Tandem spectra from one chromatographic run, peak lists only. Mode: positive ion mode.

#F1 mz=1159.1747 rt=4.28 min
# Major (>30%)
520.3124,538.3183,556.3293,574.3407,596.3228,597.3262
# Moderate (5-30%)
502.2967,521.3145,522.3162,539.3257,557.3301,558.3354,575.3453,576.3423,578.3131,591.3650,598.3318,1147.6849,1148.6880
# Minor (<5%)
1149.6776

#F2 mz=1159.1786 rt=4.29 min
# Major (>30%)
520.3086,538.3208,556.3312,574.3397,596.3220,597.3262
# Moderate (5-30%)
502.2999,521.3134,539.3245,557.3319,558.3262,575.3464,576.3409,578.3182,591.3611,598.3262,1147.6820,1148.6893
# Minor (<5%)
522.3120,1149.6733

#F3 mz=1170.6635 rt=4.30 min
# Major (>30%)
596.3226,597.3260
# Moderate (5-30%)
502.2979,503.3028,520.3064,521.3123,522.3058,538.3162,539.3221,556.3306,557.3323,558.3327,560.3016,574.3415,575.3416,576.3389,578.3137,579.3176,598.3277
# Minor (<5%)
540.3234,542.2982

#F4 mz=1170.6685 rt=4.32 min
# Major (>30%)
596.3222,597.3270
# Moderate (5-30%)
502.2969,520.3083,521.3111,522.3062,538.3179,539.3188,556.3279,557.3317,560.3036,574.3391,575.3455,576.3417,578.3148,579.3134,598.3268
# Minor (<5%)
503.3031,558.3209

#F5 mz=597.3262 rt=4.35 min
# Major (>30%)
148.0054,524.2814,542.2871,560.3040
# Moderate (5-30%)
173.9822,204.0326,417.2747,525.2850,543.2894,544.2901,561.3011,578.3116,579.3231
# Minor (<5%)
339.2669,391.2969,580.3170

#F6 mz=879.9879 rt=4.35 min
# Major (>30%)
502.2976,520.3068,521.3121,538.3167,556.3264,596.3262
# Moderate (5-30%)
253.1913,321.2640,377.2871,503.3006,520.2027,522.3056,539.3204,557.3356,558.2548,560.3034,574.3372,578.3110,579.3274,596.2479,597.3312,598.3250,612.2860,613.2941,614.2814,618.3068
# Minor (<5%)
264.0999,558.3411,575.3392,594.2650,597.2732

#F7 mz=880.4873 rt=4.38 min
# Major (>30%)
502.2976,520.3087,556.3311,596.3235
# Moderate (5-30%)
253.1931,377.2854,503.3010,504.2869,521.3054,522.3116,538.3198,539.3179,557.3318,574.3344,575.3514,576.3275,578.3188,597.3319,598.3113,612.2867,613.2887,618.3059
# Minor (<5%)
540.3306,596.2443,619.3019

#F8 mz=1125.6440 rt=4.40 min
# Major (>30%)
520.3080,521.3098,538.3169,556.3292,574.3399
# Moderate (5-30%)
253.1941,264.0924,502.2977,503.3004,516.2735,517.2823,518.2913,522.3069,539.3245,557.3287,575.3460
# Minor (<5%)
540.3051,558.3414

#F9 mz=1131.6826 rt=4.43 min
# Major (>30%)
520.3074,521.3102,538.3175,556.3309,574.3422
# Moderate (5-30%)
253.1983,502.2956,503.3010,518.2855,522.3057,539.3223,540.3124,557.3323,558.3281,575.3412,576.3417,596.3240
# Minor (<5%)
264.0851

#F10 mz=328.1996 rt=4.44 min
# Major (>30%)
296.1743
# Moderate (5-30%)
115.0583,117.0725,147.0826,162.0642,196.1466,253.1190,254.1312,256.0160,268.1801,297.1799,298.1775,328.2014
# Minor (<5%)
129.0755,153.0659,199.9888,240.1011

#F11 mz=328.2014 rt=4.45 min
# Major (>30%)
147.0823,296.1748
# Moderate (5-30%)
115.0561,117.0719,194.1309,196.1459,240.1104,253.1204,254.1267,268.1827,297.1769,328.2037
# Minor (<5%)
256.0177

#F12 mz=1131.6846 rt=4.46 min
# Major (>30%)
520.3078,521.3098,538.3196,556.3263,574.3384
# Moderate (5-30%)
253.1978,502.2969,503.2999,504.3038,518.2891,520.1819,522.3100,523.3090,536.3011,539.3229,540.3229,557.3381,558.3297,575.3470,576.3495,596.3244
# Minor (<5%)
264.0941,521.2156,541.3154,559.3317

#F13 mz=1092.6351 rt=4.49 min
# Major (>30%)
520.3112,521.3101,538.3190,556.3297,574.3403
# Moderate (5-30%)
253.1934,502.2989,503.3011,522.3096,539.3248,557.3285,575.3401,576.3487
# Minor (<5%)
377.2807,558.3320

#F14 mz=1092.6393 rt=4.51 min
# Major (>30%)
520.3059,521.3086,538.3165,556.3344,574.3383
# Moderate (5-30%)
253.1905,502.2999,503.3033,518.2949,522.3066,536.3096,539.3015,539.3246,540.3210,557.3328,558.3334,575.3409,576.3387
# Minor (<5%)
264.0961,557.2759

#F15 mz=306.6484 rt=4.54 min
# Major (>30%)
199.9885,256.0155,276.2045
# Moderate (5-30%)
127.1194,135.0933,137.0466,145.0981,151.0599,155.0536,159.1207,163.9714,171.1171,173.1339,182.1293,185.9965,194.1864,198.1319,217.9998,219.0051,219.9944,220.1469,223.0008,227.1817,238.0038,243.9804,246.1482,250.1955,254.2032,257.0300,258.1507,262.1378,265.1660,271.1933,274.1741,277.2058,305.0923

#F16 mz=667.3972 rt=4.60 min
# Major (>30%)
96.0841
# Moderate (5-30%)
97.0864,518.2919,613.3605,614.3546,631.3335,631.3806,649.4035
# Minor (<5%)
500.2841

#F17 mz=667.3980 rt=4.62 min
# Major (>30%)
96.0847
# Moderate (5-30%)
97.0892,109.1014,236.0574,465.1885,500.2880,507.2918,518.2747,542.2858,556.3826,574.2576,613.3488,613.3814,614.3378,614.3766,615.3615,622.0387,623.2534,631.3741,633.4007,649.3971
# Minor (<5%)
114.0726,121.0993,131.0767,133.0447,146.0331,151.1459,157.0948,235.0490,264.0901,327.0841,456.2061,475.9634,522.2465,536.2266,649.3384

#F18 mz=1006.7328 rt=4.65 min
# Major (>30%)
452.3132,470.3260,488.3340,506.3464,524.3572,525.3640
# Moderate (5-30%)
253.1950,377.2801,394.3089,412.3204,413.3212,430.3239,453.3162,466.3517,471.3270,489.3386,507.3513,508.3560,526.3588
# Minor (<5%)
321.2611,454.3189,472.3297

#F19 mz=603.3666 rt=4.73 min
# Major (>30%)
126.0247,236.0614,251.1796,319.2400,375.2668,500.2826,518.2907,519.2933
# Moderate (5-30%)
131.0884,135.1211,145.1034,155.0876,157.1035,159.1168,197.1327,199.1498,209.1328,211.1502,223.1499,225.1665,237.1697,239.1835,248.0920,252.1809,253.1938,264.0889,279.2089,320.2415,337.2495,347.2675,349.2880,376.2649,393.2794,501.2812,502.2864,520.3031

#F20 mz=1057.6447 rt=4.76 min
# Major (>30%)
522.3235,523.3265,540.3343
# Moderate (5-30%)
464.2812,504.3121,505.3161,524.3265,541.3386,558.3463

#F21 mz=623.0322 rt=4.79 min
# Major (>30%)
477.9886,540.0048,558.0159,623.0312
# Moderate (5-30%)
289.9435,331.9530,351.9585,393.9712,413.9755,415.9728,455.9862,457.9846,475.9947,541.0084
# Minor (<5%)
287.9464,333.9523,353.9575,373.9621,478.9890,559.0201

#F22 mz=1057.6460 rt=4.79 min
# Major (>30%)
522.3229,523.3273,540.3332
# Moderate (5-30%)
464.2808,504.3135,505.3184,524.3292,541.3431,558.3442

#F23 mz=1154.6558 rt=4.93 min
# Major (>30%)
522.3233,580.3297,581.3335,596.3215
# Moderate (5-30%)
504.3185,505.3205,516.2761,521.2978,523.3297,538.3183,540.3440,544.2986,556.3029,558.3453,559.3544,560.2986,561.2717,562.3247,563.3215,574.2725,578.3022,579.2717,579.3237,582.3290,592.3318,596.2626,597.3203,602.3091,603.3057,618.3008,622.0383,1063.5991,1081.5348,1081.6017,1082.5840,1154.6420

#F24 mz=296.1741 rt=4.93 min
# Major (>30%)
238.0974,253.1222,254.1245,296.1769
# Moderate (5-30%)
105.0657,110.1003,135.0788,149.1041,151.1148,157.0492,157.0800,157.1068,167.0804,171.1171,199.9954,202.0912,212.1117,239.0620,239.0971,240.1183,252.1178,267.0970,268.1440
# Minor (<5%)
122.1008,134.9707,136.0751,185.1411,192.0677,213.1279,241.0565,252.9883,283.1198

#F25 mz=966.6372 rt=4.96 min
# Major (>30%)
522.3235
# Moderate (5-30%)
502.2931,503.2995,504.3120,505.3138,520.3081,523.3256,524.3235,540.3318,541.3375,558.3452

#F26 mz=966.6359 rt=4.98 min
# Major (>30%)
522.3255,523.3208
# Moderate (5-30%)
464.2920,502.2888,504.3108,505.3180,522.2227,524.3265,540.3341,541.3391
# Minor (<5%)
126.0210,201.1656,236.0574

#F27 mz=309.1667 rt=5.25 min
# Major (>30%)
294.2787
# Moderate (5-30%)
264.2679,266.2835,276.2664

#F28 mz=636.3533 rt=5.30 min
# Major (>30%)
148.0069,540.2742,558.2815
# Moderate (5-30%)
119.0929,132.1100,150.0057,173.9811,184.0765,195.1144,204.0266,277.1708,320.2512,359.2333,371.2729,372.2699,389.2656,397.2586,407.2569,415.2628,416.2615,429.2849,440.2970,522.2671,523.2565,524.2435,540.2089,541.2181,541.2864,542.2852,559.2946,560.2193,560.2963,576.3006,577.2960,578.2513,578.2955

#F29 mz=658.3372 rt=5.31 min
# Major (>30%)
658.3416
# Moderate (5-30%)
175.0860,184.0702,226.0034,312.2780,355.2094,399.2118,413.2397,443.3070,618.3116
# Minor (<5%)
146.0612,152.1390,186.1483,238.0553,257.0898,264.1408,323.2435,326.1962,380.1219,405.2335,422.2014,480.9687,514.2908,536.3823,555.2461,558.2249,561.2729,569.3716,576.3207,623.3686

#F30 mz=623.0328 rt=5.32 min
# Major (>30%)
477.9884,540.0051,558.0189,623.0328
# Moderate (5-30%)
125.9937,287.9481,289.9435,290.9291,331.9540,333.9506,351.9611,393.9705,395.9648,413.9775,415.9705,455.9865,457.9834,475.9938,478.9840,541.0091
# Minor (<5%)
311.9500,329.9604,353.9566,373.9671,411.9806,416.9533,559.0161

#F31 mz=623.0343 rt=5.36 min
# Major (>30%)
477.9911,540.0070,623.0336
# Moderate (5-30%)
289.9467,322.2717,331.9525,351.9606,353.9513,393.9726,413.9764,415.9714,455.9884,457.9777,475.9948,541.0091,558.0189
# Minor (<5%)
269.9350,282.2768,290.9303,291.9398,329.9583,333.9496,391.9761,478.9861

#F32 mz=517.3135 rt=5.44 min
# Major (>30%)
184.0739
# Moderate (5-30%)
143.0870,147.1185,157.1039,159.1138,161.1350,185.0753,197.1295,199.1473,201.1646,209.1344,213.1647,215.1816,227.1779,254.2026,255.2133,337.2523,365.3159,366.3149,383.3270,384.3312,462.2593,463.2827,464.2812
# Minor (<5%)
107.0868,119.0870,126.0232,127.1092,227.1584,241.1940,317.1944,317.2294,318.2328,338.2682

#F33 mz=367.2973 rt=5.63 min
# Major (>30%)
143.0924,145.1031,157.0996,159.1204,183.1116,184.0744,197.1340,199.1503,211.1511,225.1647,237.1723,251.1725,252.1853,279.2098,323.2669,365.2814,367.2982
# Moderate (5-30%)
105.0718,119.0904,121.1017,133.1007,142.0867,155.0901,169.1059,171.1060,181.1017,185.1369,213.1691,223.1555,239.1791,241.1925,253.1950,293.2252,347.2774,349.2855,365.2428

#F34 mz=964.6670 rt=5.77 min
# Major (>30%)
184.0751,544.3384
# Moderate (5-30%)
104.1104,483.2500,526.3312,542.3231,545.3426,546.3438
# Minor (<5%)
543.3246

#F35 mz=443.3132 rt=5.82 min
# Major (>30%)
443.3096
# Moderate (5-30%)
184.0747,441.2646
# Minor (<5%)
105.0733,107.0849,111.0883,137.1120,159.1122,173.0924,185.0893,201.1105,203.0904,210.1406,217.0870,218.1180,227.1502,239.0734,243.1555,257.2364,279.2027,285.2158,336.2653,354.2603,361.3221,383.2283,394.2511,399.2048,425.2734,427.3162,441.3007

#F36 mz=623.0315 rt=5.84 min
# Major (>30%)
477.9919,540.0071,558.0192,623.0313
# Moderate (5-30%)
289.9405,329.9598,331.9558,351.9581,373.9603,391.9707,393.9686,413.9761,415.9734,455.9855,457.9873,475.9937,541.0094
# Minor (<5%)
245.9371,287.9459,290.9317,311.9455,333.9526,353.9570,395.9604,416.9652,478.9854

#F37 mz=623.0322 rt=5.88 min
# Major (>30%)
477.9895,540.0074,558.0143,623.0325
# Moderate (5-30%)
269.9344,289.9445,331.9568,351.9599,353.9534,373.9609,391.9785,393.9675,413.9785,415.9682,455.9858,457.9742,475.9952,478.9966,541.0089
# Minor (<5%)
287.9446,290.9219,309.9477,361.2744,416.9521

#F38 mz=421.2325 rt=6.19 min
# Major (>30%)
146.9838,184.0756,203.0465,221.0557,321.1420,421.2319
# Moderate (5-30%)
125.0029,126.0714,141.0885,164.0811,192.0983,221.0206,262.1230,304.1618,311.1701,319.3104,321.3213,322.1554,333.3289,334.2782,348.2426,379.3218,388.2278,391.3230,418.2843,419.2744
# Minor (<5%)
126.0225,248.1200,321.0890,324.2516,366.2226,380.3443,390.3056,392.3584,402.3418,419.3355

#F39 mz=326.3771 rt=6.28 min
# Major (>30%)
326.3755
# Moderate (5-30%)
186.2224
# Minor (<5%)
184.2037,187.2203,251.0477

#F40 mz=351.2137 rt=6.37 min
# Major (>30%)
126.0706,139.0775,240.2718,280.2951,322.3103,351.2111
# Moderate (5-30%)
112.0803,114.0755,126.0291,127.0750,139.0432,140.0822,147.1152,194.1360,203.0421,263.0804,276.0654,279.2589,293.1432,322.2631,349.2284

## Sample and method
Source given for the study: animalia
MS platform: maXis
Preparation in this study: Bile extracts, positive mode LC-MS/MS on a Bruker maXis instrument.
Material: bile
Method: positive mode LC-MS/MS, maXis
Study: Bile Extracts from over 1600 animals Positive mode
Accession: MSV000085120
